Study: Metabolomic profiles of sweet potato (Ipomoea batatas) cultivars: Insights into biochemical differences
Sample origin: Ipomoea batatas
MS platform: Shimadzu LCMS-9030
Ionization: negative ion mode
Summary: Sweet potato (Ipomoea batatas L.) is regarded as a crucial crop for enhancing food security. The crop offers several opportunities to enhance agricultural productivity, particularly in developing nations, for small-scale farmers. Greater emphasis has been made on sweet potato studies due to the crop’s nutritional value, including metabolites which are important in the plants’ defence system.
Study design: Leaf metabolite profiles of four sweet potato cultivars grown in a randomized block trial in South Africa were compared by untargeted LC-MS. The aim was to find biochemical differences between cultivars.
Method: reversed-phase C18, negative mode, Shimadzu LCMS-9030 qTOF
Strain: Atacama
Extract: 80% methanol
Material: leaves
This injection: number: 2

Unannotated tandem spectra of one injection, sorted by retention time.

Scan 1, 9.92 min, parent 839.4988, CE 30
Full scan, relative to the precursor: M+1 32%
- 839.502 (100)

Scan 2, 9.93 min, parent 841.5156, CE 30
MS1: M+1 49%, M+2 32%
- 841.512 (100)

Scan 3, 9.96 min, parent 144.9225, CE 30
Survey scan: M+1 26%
- 100.933 (100)

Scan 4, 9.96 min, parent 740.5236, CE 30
- 279.231 (80)
- 280.237 (100)
- 740.525 (39)

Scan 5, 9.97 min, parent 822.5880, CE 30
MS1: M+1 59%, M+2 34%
- 786.614 (100)

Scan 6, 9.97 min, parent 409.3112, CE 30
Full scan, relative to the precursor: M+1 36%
- 409.312 (100)

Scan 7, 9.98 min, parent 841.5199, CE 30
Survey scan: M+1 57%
- 413.070 (3)
- 841.514 (100)

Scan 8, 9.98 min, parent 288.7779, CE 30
- 126.904 (100)

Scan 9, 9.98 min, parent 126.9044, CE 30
- 126.904 (100)

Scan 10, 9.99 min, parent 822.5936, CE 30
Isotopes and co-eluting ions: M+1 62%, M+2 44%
- 382.334 (20)
- 786.607 (100)

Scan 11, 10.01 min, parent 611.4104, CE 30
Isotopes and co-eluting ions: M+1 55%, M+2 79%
- 400.624 (100)

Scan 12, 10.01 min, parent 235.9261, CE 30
- 101.941 (100)
